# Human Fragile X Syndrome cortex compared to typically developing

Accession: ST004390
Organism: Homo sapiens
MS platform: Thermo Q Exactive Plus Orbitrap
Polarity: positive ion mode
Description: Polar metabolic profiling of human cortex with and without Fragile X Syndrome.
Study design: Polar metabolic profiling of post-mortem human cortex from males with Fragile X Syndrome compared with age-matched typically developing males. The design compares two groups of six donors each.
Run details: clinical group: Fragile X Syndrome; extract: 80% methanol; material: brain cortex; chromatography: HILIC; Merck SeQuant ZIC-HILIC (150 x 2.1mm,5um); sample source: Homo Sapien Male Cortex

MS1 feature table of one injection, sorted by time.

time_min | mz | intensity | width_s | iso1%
14.41 | 124.044 | 4.5e4 | 18 | -
14.41 | 160.170 | 3.9e4 | 28 | -
14.43 | 181.031 | 4.7e4 | 25 | -
14.43 | 105.074 | 3.9e4 | 28 | -
14.46 | 156.050 | 3.8e4 | 25 | -
14.51 | 243.185 | 6.6e4 | 19 | -
14.53 | 109.076 | 3.7e4 | 13 | -
14.55 | 118.083 | 4.4e4 | 10 | -
14.58 | 212.105 | 5.2e4 | 9 | -
14.58 | 145.134 | 5.2e4 | 48 | -
14.60 | 712.668 | 1.1e5 | 12 | -
14.60 | 988.525 | 1.0e5 | 22 | -
14.60 | 140.011 | 5.0e4 | 50 | -
14.60 | 201.973 | 4.0e4 | 22 | -
14.63 | 112.076 | 4.2e4 | 22 | -
14.65 | 166.046 | 4.3e4 | 19 | -
14.65 | 313.176 | 3.8e4 | 13 | -
14.68 | 988.762 | 6.8e4 | 25 | -
14.68 | 212.165 | 4.2e4 | 10 | -
14.68 | 253.216 | 4.1e4 | 51 | -
14.68 | 181.031 | 3.7e4 | 12 | -
14.70 | 150.058 | 4.4e4 | 10 | -
14.72 | 933.887 | 9.2e4 | 15 | -
14.72 | 988.643 | 7.0e4 | 25 | -
14.77 | 933.942 | 5.8e4 | 9 | -
14.77 | 105.074 | 4.1e4 | 13 | -
14.77 | 134.118 | 3.9e4 | 19 | -
14.80 | 158.083 | 1.5e5 | 12 | -
14.80 | 216.158 | 8.6e4 | 16 | -
14.80 | 243.186 | 7.6e4 | 29 | -
14.80 | 251.070 | 3.9e4 | 12 | -
14.82 | 159.075 | 7.1e4 | 35 | -
14.82 | 169.134 | 4.4e4 | 31 | -
14.82 | 156.050 | 3.8e4 | 7 | -
14.85 | 172.112 | 7.9e4 | 22 | -
14.85 | 137.107 | 6.3e4 | 16 | -
14.85 | 101.108 | 5.2e4 | 45 | -
14.85 | 167.154 | 4.7e4 | 13 | -
14.85 | 121.966 | 3.7e4 | 15 | -
14.89 | 143.154 | 5.4e4 | 32 | -
